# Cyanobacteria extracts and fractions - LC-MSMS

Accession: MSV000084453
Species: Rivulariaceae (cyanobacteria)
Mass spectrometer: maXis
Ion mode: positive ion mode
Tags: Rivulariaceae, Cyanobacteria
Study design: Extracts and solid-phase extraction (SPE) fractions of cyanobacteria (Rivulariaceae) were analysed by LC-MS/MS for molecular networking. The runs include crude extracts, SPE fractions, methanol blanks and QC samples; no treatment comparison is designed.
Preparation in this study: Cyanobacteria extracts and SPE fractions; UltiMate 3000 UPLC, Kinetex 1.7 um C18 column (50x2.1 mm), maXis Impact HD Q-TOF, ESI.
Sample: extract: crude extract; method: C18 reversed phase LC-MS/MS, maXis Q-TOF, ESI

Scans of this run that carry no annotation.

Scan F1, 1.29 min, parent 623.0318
289.9315 (0.043)
331.9441 (0.079)
351.9510 (0.050)
393.9637 (0.161)
413.9709 (0.105)
415.9661 (0.102)
455.9829 (0.122)
457.9786 (0.044)
475.9909 (0.163)
477.9859 (0.283)
540.0046 (0.778)
541.0065 (0.092)
558.0144 (0.235)
623.0323 (1.000)

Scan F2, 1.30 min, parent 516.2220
150.0703 (0.376)
151.0706 (0.099)
244.0821 (0.102)
255.1042 (0.238)
425.6756 (0.101)
435.1852 (0.109)
450.1982 (0.090)
453.1950 (0.112)
462.2081 (0.164)
475.2159 (0.122)
484.2233 (1.000)
484.7231 (0.344)
485.2366 (0.104)
516.2203 (0.385)

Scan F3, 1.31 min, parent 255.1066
84.9297 (0.129)
105.0426 (0.128)
122.0424 (0.038)
130.9777 (0.052)
140.8954 (0.043)
148.9646 (0.040)
151.0521 (0.038)
158.9064 (0.131)
176.9182 (0.038)
198.9002 (0.067)
213.0578 (0.437)
214.0594 (0.045)
253.1600 (0.063)
255.1072 (1.000)

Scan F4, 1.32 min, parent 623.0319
289.9309 (0.037)
331.9448 (0.071)
351.9527 (0.052)
393.9639 (0.144)
413.9710 (0.091)
415.9674 (0.088)
455.9839 (0.122)
457.9793 (0.045)
475.9901 (0.144)
477.9859 (0.238)
540.0040 (0.741)
541.0064 (0.081)
558.0143 (0.221)
623.0319 (1.000)

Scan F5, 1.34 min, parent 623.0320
289.9319 (0.059)
331.9431 (0.077)
351.9519 (0.062)
393.9630 (0.180)
413.9716 (0.103)
415.9671 (0.111)
455.9834 (0.164)
457.9796 (0.047)
475.9904 (0.171)
477.9860 (0.294)
540.0038 (0.815)
541.0069 (0.095)
558.0147 (0.277)
623.0312 (1.000)

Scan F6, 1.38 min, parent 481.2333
130.0616 (0.424)
150.0697 (1.000)
158.0601 (0.640)
170.0755 (0.387)
215.1013 (0.197)
220.1166 (0.137)
224.0897 (0.216)
243.0966 (0.149)
251.1121 (0.835)
268.1155 (0.452)
295.1532 (0.181)
298.1409 (0.176)
407.1828 (0.102)
425.1993 (0.119)

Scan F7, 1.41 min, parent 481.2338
120.0558 (0.134)
130.0623 (0.813)
140.0475 (0.161)
150.0693 (1.000)
158.0606 (0.591)
167.0616 (0.176)
170.0751 (0.431)
215.0999 (0.151)
224.0858 (0.137)
251.1113 (0.466)
268.1163 (0.613)
295.1563 (0.167)
364.6927 (0.158)
425.2001 (0.139)

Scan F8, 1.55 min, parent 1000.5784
150.0699 (0.212)
169.0884 (0.049)
181.1138 (0.160)
209.1127 (0.270)
386.2005 (0.744)
387.2004 (0.180)
462.2677 (0.059)
486.2834 (0.050)
622.0257 (0.054)
847.4678 (0.056)
982.5622 (1.000)
983.5724 (0.585)
984.5731 (0.220)
1000.5706 (0.151)

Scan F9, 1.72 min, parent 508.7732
70.0342 (0.126)
140.0846 (0.562)
141.0870 (0.102)
150.0694 (1.000)
151.0723 (0.113)
168.0802 (0.443)
215.1048 (0.131)
243.0971 (0.241)
269.1426 (0.087)
347.6932 (0.078)
436.7334 (0.086)
454.2434 (0.080)
490.2677 (0.076)
499.7704 (0.125)

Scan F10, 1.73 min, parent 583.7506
150.0706 (0.113)
274.1331 (0.250)
526.7808 (0.108)
534.7659 (1.000)
535.2672 (0.884)
535.7678 (0.198)
537.7734 (0.409)
538.2714 (0.124)
543.7716 (0.280)
544.2750 (0.300)
544.7797 (0.109)
546.7818 (0.147)
558.0160 (0.250)
574.7448 (0.080)

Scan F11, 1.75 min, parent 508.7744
129.0766 (0.116)
140.0842 (1.000)
141.0881 (0.126)
150.0698 (0.773)
151.0727 (0.118)
168.0821 (0.448)
223.1276 (0.133)
243.1000 (0.381)
269.1527 (0.101)
334.1593 (0.115)
343.2045 (0.121)
372.1872 (0.122)
420.1906 (0.134)
499.7681 (0.120)

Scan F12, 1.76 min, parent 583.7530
150.0695 (0.153)
274.1330 (0.143)
534.7638 (1.000)
535.2638 (0.604)
535.7698 (0.240)
536.7628 (0.162)
537.7695 (0.363)
538.2765 (0.309)
543.7722 (0.307)
544.2739 (0.250)
546.7808 (0.243)
558.0146 (0.687)
574.7406 (0.215)
575.2441 (0.137)

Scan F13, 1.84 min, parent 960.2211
299.0497 (0.051)
339.1845 (0.668)
340.1873 (0.182)
341.1991 (0.410)
342.2020 (0.138)
355.0568 (0.051)
622.0275 (0.092)
643.9399 (0.045)
644.0109 (1.000)
645.0158 (0.180)
646.0170 (0.042)

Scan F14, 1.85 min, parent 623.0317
289.9326 (0.057)
331.9449 (0.108)
351.9506 (0.076)
393.9638 (0.205)
413.9704 (0.127)
415.9669 (0.124)
455.9830 (0.172)
457.9787 (0.059)
475.9903 (0.197)
477.9860 (0.321)
540.0041 (0.888)
541.0068 (0.095)
558.0154 (0.305)
623.0318 (1.000)

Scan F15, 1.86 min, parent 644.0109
80.9179 (0.068)
305.0937 (0.059)
325.2021 (0.118)
327.2224 (0.119)
339.1775 (0.062)
350.8839 (0.071)
540.0108 (0.111)
562.0211 (0.087)
582.0107 (0.100)
602.0204 (0.442)
603.0437 (0.057)
622.0270 (0.107)
639.9783 (0.061)
644.0120 (1.000)

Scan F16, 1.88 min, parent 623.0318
289.9321 (0.067)
331.9436 (0.100)
351.9512 (0.071)
393.9641 (0.162)
413.9718 (0.127)
415.9667 (0.115)
455.9826 (0.154)
457.9794 (0.058)
475.9900 (0.180)
477.9857 (0.327)
540.0036 (0.846)
541.0060 (0.093)
558.0144 (0.275)
623.0315 (1.000)

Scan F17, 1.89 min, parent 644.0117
325.2016 (0.099)
327.2224 (0.034)
341.1985 (0.069)
429.1212 (0.039)
538.0150 (0.039)
540.0157 (0.078)
582.0070 (0.043)
597.9565 (0.034)
602.0221 (0.351)
603.0235 (0.039)
604.0295 (0.037)
622.0226 (0.080)
641.0162 (0.038)
644.0121 (1.000)

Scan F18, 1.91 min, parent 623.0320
289.9314 (0.052)
331.9437 (0.090)
351.9512 (0.064)
393.9641 (0.175)
413.9706 (0.108)
415.9672 (0.111)
455.9843 (0.139)
457.9801 (0.054)
475.9901 (0.166)
477.9856 (0.291)
540.0035 (0.803)
541.0084 (0.101)
558.0158 (0.277)
623.0320 (1.000)

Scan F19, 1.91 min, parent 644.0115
292.8640 (0.043)
325.2000 (0.092)
327.0978 (0.054)
327.1352 (0.063)
327.2203 (0.088)
341.1827 (0.041)
582.0187 (0.041)
602.0175 (0.567)
603.0308 (0.056)
617.9695 (0.048)
622.0272 (0.061)
644.0123 (1.000)

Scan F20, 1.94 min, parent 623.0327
289.9309 (0.060)
331.9448 (0.091)
351.9510 (0.072)
393.9640 (0.189)
413.9717 (0.122)
415.9669 (0.121)
455.9831 (0.162)
457.9788 (0.048)
475.9891 (0.184)
477.9846 (0.319)
540.0040 (0.870)
541.0082 (0.091)
558.0151 (0.286)
623.0320 (1.000)

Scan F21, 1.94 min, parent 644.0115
325.2002 (0.066)
327.2212 (0.079)
339.1861 (0.051)
341.2079 (0.093)
363.3474 (0.045)
519.9992 (0.044)
562.0073 (0.052)
582.0276 (0.049)
602.0230 (0.561)
603.0273 (0.118)
622.0268 (0.118)
624.0143 (0.049)
637.9602 (0.059)
644.0110 (1.000)

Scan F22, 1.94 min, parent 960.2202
150.0694 (0.079)
243.0979 (0.104)
339.1847 (0.586)
340.1844 (0.143)
341.1991 (0.281)
342.2067 (0.084)
357.1926 (0.116)
407.1895 (0.083)
420.1843 (0.315)
421.1859 (0.071)
644.0100 (1.000)
645.0151 (0.155)
943.4585 (0.123)
944.4920 (0.087)

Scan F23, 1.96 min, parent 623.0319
289.9314 (0.052)
331.9442 (0.075)
351.9510 (0.054)
393.9639 (0.160)
413.9709 (0.096)
415.9667 (0.083)
455.9838 (0.129)
457.9770 (0.041)
475.9892 (0.163)
477.9860 (0.277)
540.0040 (0.740)
541.0069 (0.090)
558.0143 (0.231)
623.0320 (1.000)

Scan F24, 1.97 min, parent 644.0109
324.2039 (0.039)
325.1918 (0.045)
327.1854 (0.041)
327.2198 (0.050)
339.1769 (0.039)
341.1921 (0.055)
534.4373 (0.040)
540.0059 (0.046)
549.5555 (0.040)
582.0232 (0.066)
602.0226 (0.340)
637.9767 (0.058)
644.0087 (1.000)

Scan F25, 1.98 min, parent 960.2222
150.0691 (0.260)
243.1001 (0.387)
339.1845 (0.693)
340.1906 (0.130)
341.1998 (0.498)
357.1953 (0.153)
407.1841 (0.191)
420.1868 (0.768)
421.1931 (0.197)
503.2264 (0.112)
644.0126 (1.000)
645.0150 (0.151)
943.4866 (0.206)
944.4761 (0.128)

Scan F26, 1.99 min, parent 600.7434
150.0694 (0.260)
308.1171 (0.097)
502.2234 (0.093)
543.7708 (0.155)
551.7609 (1.000)
552.2594 (0.694)
552.7625 (0.282)
554.7688 (0.408)
555.2722 (0.257)
560.7670 (0.222)
561.2662 (0.167)
561.7678 (0.096)
563.7695 (0.133)
564.2744 (0.102)

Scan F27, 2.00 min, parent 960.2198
241.1038 (0.109)
243.0983 (0.222)
339.1845 (0.643)
340.1879 (0.126)
341.1965 (0.382)
342.2002 (0.084)
357.1994 (0.121)
407.1888 (0.181)
420.1838 (0.512)
421.1906 (0.129)
503.2242 (0.080)
644.0138 (1.000)
645.0145 (0.131)
943.4730 (0.146)

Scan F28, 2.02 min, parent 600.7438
150.0695 (0.140)
308.1183 (0.147)
529.7471 (0.072)
543.7695 (0.088)
551.7583 (1.000)
552.2596 (0.759)
552.7607 (0.203)
554.7662 (0.273)
555.2693 (0.175)
560.7635 (0.247)
561.2658 (0.230)
561.7679 (0.101)
563.7740 (0.214)
564.2728 (0.087)

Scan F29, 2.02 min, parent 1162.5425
150.0697 (0.088)
243.0980 (0.112)
420.1867 (0.360)
421.1902 (0.081)
1064.5742 (1.000)
1065.5790 (0.598)
1066.5803 (0.191)
1067.5884 (0.058)
1082.5813 (0.089)
1083.5895 (0.054)

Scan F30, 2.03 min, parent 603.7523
150.0698 (0.165)
308.1173 (0.151)
543.7743 (0.085)
544.2781 (0.095)
551.7588 (1.000)
552.2607 (0.583)
552.7618 (0.245)
554.7665 (0.656)
555.2682 (0.446)
555.7695 (0.102)
560.7633 (0.169)
561.2635 (0.110)
563.7723 (0.347)
564.2753 (0.196)

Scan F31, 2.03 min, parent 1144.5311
150.0695 (0.102)
215.1028 (0.109)
243.0999 (0.160)
420.1852 (0.493)
421.1894 (0.135)
822.4640 (0.047)
1064.5726 (1.000)
1065.5756 (0.571)
1066.5863 (0.231)
1067.5817 (0.047)

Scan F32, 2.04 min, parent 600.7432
150.0701 (0.208)
308.1158 (0.141)
493.2171 (0.098)
529.7461 (0.090)
543.7755 (0.142)
551.7584 (1.000)
552.2586 (0.742)
552.7601 (0.340)
554.7683 (0.314)
555.2681 (0.195)
560.7648 (0.227)
561.2638 (0.198)
563.7714 (0.186)
564.2729 (0.118)

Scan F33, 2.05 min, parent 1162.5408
150.0695 (0.076)
243.0981 (0.126)
420.1861 (0.401)
421.1901 (0.110)
1064.5730 (1.000)
1065.5770 (0.650)
1066.5812 (0.255)
1082.5834 (0.117)
1083.5917 (0.084)

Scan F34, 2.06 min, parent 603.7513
150.0686 (0.165)
308.1170 (0.117)
529.7433 (0.106)
551.7584 (1.000)
552.2598 (0.711)
552.7620 (0.330)
553.2653 (0.094)
554.7654 (0.639)
555.2712 (0.401)
555.7744 (0.128)
560.7664 (0.249)
561.2637 (0.158)
563.7728 (0.261)
564.2709 (0.168)

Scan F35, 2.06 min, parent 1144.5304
150.0723 (0.122)
215.1000 (0.085)
243.0977 (0.160)
420.1889 (0.599)
421.1923 (0.205)
548.2831 (0.057)
622.0273 (0.051)
644.0139 (0.048)
822.4649 (0.048)
929.4913 (0.054)
1064.5728 (1.000)
1065.5757 (0.687)
1066.5800 (0.299)
1067.5815 (0.053)

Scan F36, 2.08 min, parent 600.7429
150.0708 (0.231)
308.1193 (0.184)
529.7421 (0.113)
530.2540 (0.115)
542.7559 (0.094)
551.7581 (1.000)
552.2607 (0.761)
552.7585 (0.240)
554.7697 (0.466)
555.2682 (0.195)
560.7657 (0.299)
561.2657 (0.118)
563.7738 (0.134)
591.7371 (0.183)

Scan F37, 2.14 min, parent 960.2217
339.1820 (0.503)
340.1880 (0.116)
341.2001 (0.232)
342.2041 (0.067)
357.1971 (0.113)
622.0324 (0.040)
644.0118 (1.000)
645.0134 (0.120)

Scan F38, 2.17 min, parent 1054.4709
181.1141 (0.134)
209.1120 (0.330)
227.9867 (0.136)
229.9842 (0.094)
464.1144 (0.719)
465.1155 (0.203)
466.1125 (0.652)
467.1145 (0.191)
1034.4609 (0.934)
1035.4630 (0.483)
1036.4639 (1.000)
1037.4633 (0.560)
1038.4594 (0.115)
1054.4678 (0.100)

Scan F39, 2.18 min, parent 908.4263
90.9475 (0.009)
289.1330 (0.010)
335.1272 (0.022)
355.0650 (0.010)
413.1806 (0.034)
414.1785 (0.012)
500.2103 (0.055)
501.2099 (0.013)
578.2574 (0.031)
579.2673 (0.014)
665.2983 (0.048)
666.3028 (0.024)
743.3574 (0.023)
908.4252 (1.000)

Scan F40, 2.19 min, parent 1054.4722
181.1165 (0.264)
209.1116 (0.341)
227.9877 (0.221)
229.9835 (0.112)
464.1140 (0.799)
465.1190 (0.250)
466.1112 (0.682)
467.1138 (0.120)
1034.4646 (0.860)
1035.4691 (0.474)
1036.4597 (1.000)
1037.4645 (0.439)
1038.4684 (0.138)
1054.4673 (0.137)

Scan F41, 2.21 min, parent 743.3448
248.0896 (0.026)
335.1279 (0.074)
336.1294 (0.014)
413.1785 (0.164)
414.1828 (0.051)
500.2124 (0.113)
501.2160 (0.032)
502.2228 (0.007)
578.2618 (0.072)
579.2659 (0.031)
743.3441 (1.000)

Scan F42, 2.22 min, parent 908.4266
225.0247 (0.025)
289.1305 (0.026)
335.1309 (0.031)
413.1790 (0.045)
500.2190 (0.043)
501.2115 (0.023)
536.1264 (0.021)
578.2551 (0.075)
579.2690 (0.039)
644.0169 (0.020)
665.2898 (0.049)
666.3063 (0.033)
743.3401 (0.031)
908.4246 (1.000)

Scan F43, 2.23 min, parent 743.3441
248.0910 (0.025)
335.1276 (0.092)
336.1279 (0.017)
413.1781 (0.161)
414.1841 (0.055)
500.2114 (0.135)
501.2148 (0.047)
502.2241 (0.008)
578.2618 (0.081)
579.2671 (0.024)
743.3441 (1.000)

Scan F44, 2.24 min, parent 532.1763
114.0649 (0.146)
142.0665 (0.157)
184.0330 (0.157)
187.1048 (0.171)
227.9864 (1.000)
229.9843 (0.625)
243.0979 (0.371)
251.1088 (0.149)
297.1010 (0.151)
322.1338 (0.136)
345.1366 (0.139)
352.0443 (0.245)
354.0416 (0.193)
532.1770 (0.952)

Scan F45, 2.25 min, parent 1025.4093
181.1144 (0.339)
209.1119 (0.712)
227.9875 (0.210)
259.1170 (0.146)
268.1160 (0.231)
407.1821 (0.142)
425.1953 (0.282)
464.1141 (1.000)
465.1118 (0.220)
466.1130 (0.687)
467.1109 (0.216)
1005.4016 (0.344)
1007.3980 (0.314)
1008.3939 (0.141)

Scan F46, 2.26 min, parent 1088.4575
215.1022 (0.240)
227.9865 (0.179)
229.9846 (0.191)
243.0981 (0.562)
498.0989 (0.694)
499.1001 (0.204)
500.0970 (0.630)
501.0993 (0.169)
1068.4467 (0.868)
1069.4503 (0.498)
1070.4462 (1.000)
1071.4481 (0.502)
1072.4546 (0.166)
1088.4572 (0.110)

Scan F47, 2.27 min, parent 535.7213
84.0518 (0.143)
114.0664 (0.214)
120.0565 (0.114)
129.0793 (0.170)
142.0641 (0.536)
215.1016 (0.466)
227.9863 (0.977)
229.9844 (1.000)
243.0649 (0.121)
243.0977 (0.309)
308.1503 (0.127)
326.1657 (0.110)
339.0630 (0.112)
341.0600 (0.140)

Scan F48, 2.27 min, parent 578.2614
248.0903 (0.084)
249.0923 (0.010)
319.1307 (0.009)
335.1274 (0.214)
336.1292 (0.040)
337.1391 (0.010)
413.1776 (0.219)
414.1798 (0.066)
578.2617 (1.000)

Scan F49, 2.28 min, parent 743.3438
248.0915 (0.031)
281.0419 (0.031)
299.0568 (0.047)
335.1276 (0.036)
336.1289 (0.033)
367.1808 (0.046)
413.1797 (0.244)
414.1808 (0.067)
427.2023 (0.057)
500.2145 (0.122)
501.2190 (0.032)
578.2579 (0.111)
579.2661 (0.040)
743.3427 (1.000)

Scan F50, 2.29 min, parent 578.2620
248.0907 (0.095)
249.0941 (0.020)
335.1267 (0.248)
336.1310 (0.045)
413.1779 (0.277)
414.1809 (0.072)
415.1851 (0.013)
578.2607 (1.000)

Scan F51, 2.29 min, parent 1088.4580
215.1015 (0.259)
227.9869 (0.188)
229.9849 (0.194)
243.0981 (0.557)
244.1017 (0.123)
498.0995 (0.808)
499.1016 (0.214)
500.0973 (0.754)
501.0990 (0.235)
1068.4451 (0.867)
1069.4487 (0.529)
1070.4459 (1.000)
1071.4448 (0.521)
1072.4520 (0.180)

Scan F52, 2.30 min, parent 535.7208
114.0668 (0.581)
129.0780 (0.188)
142.0632 (0.538)
215.1020 (0.260)
227.9869 (1.000)
228.9913 (0.151)
229.9850 (0.771)
243.0981 (0.411)
251.1121 (0.206)
298.1653 (0.144)
308.1510 (0.240)
343.2001 (0.200)
358.6960 (0.139)
375.0712 (0.137)

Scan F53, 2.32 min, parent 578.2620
188.0495 (0.015)
248.0905 (0.125)
249.0938 (0.021)
292.0841 (0.012)
292.1169 (0.014)
319.1301 (0.011)
335.1273 (0.249)
336.1306 (0.047)
337.1411 (0.013)
413.1772 (0.271)
414.1809 (0.070)
415.1833 (0.011)
578.2612 (1.000)

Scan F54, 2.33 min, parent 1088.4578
120.0557 (0.108)
215.1017 (0.210)
227.9882 (0.158)
229.9813 (0.139)
243.0981 (0.623)
498.0995 (0.815)
499.1009 (0.250)
500.0972 (0.803)
501.0995 (0.201)
1068.4440 (0.787)
1069.4480 (0.487)
1070.4485 (1.000)
1071.4537 (0.592)
1072.4543 (0.231)

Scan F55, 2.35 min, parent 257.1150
169.0677 (0.284)
186.0972 (0.336)
197.0656 (0.319)
199.0697 (0.512)
200.0765 (0.845)
201.1207 (0.316)
213.0499 (0.344)
213.0860 (0.534)
214.0936 (0.398)
227.0649 (0.392)
228.0735 (0.435)
229.1181 (0.864)
241.0827 (0.771)
242.0891 (1.000)

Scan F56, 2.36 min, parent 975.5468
150.0691 (0.228)
209.1115 (0.240)
295.1514 (0.140)
324.1466 (0.385)
342.1550 (0.407)
386.1999 (1.000)
387.2046 (0.237)
436.1829 (0.192)
455.2463 (0.593)
699.4086 (0.128)
800.4562 (0.211)
801.4604 (0.174)
957.5333 (0.309)
958.5248 (0.142)

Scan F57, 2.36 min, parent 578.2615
150.0699 (0.053)
229.9865 (0.027)
248.0902 (0.096)
257.1178 (0.039)
269.1264 (0.028)
307.1407 (0.027)
328.8844 (0.027)
335.1318 (0.141)
336.1256 (0.038)
352.6843 (0.027)
413.1756 (0.304)
414.1804 (0.089)
540.0212 (0.029)
578.2599 (1.000)

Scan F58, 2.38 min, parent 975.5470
166.0654 (0.250)
215.1019 (0.213)
243.0983 (0.497)
386.1994 (0.198)
391.1865 (0.078)
409.2018 (0.204)
436.1807 (1.000)
437.1845 (0.185)
455.2464 (0.079)
519.2233 (0.119)
719.3616 (0.134)
820.3864 (0.090)
961.4725 (0.331)
962.4896 (0.123)

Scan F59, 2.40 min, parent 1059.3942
215.1014 (0.388)
227.9865 (0.214)
229.9848 (0.189)
243.0985 (0.866)
259.1157 (0.203)
268.1169 (0.317)
425.1980 (0.438)
498.0985 (0.983)
499.1027 (0.277)
500.0970 (1.000)
501.1011 (0.265)
1039.3833 (0.268)
1041.3824 (0.348)
1042.3853 (0.180)

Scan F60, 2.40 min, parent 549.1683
227.9862 (0.403)
229.9846 (0.456)
348.1298 (0.111)
362.1278 (0.158)
371.1339 (0.169)
386.0315 (0.197)
388.0308 (0.224)
449.1417 (0.117)
487.1557 (0.110)
526.1531 (0.116)
527.1542 (0.109)
539.1613 (0.143)
540.1642 (0.151)
549.1694 (1.000)
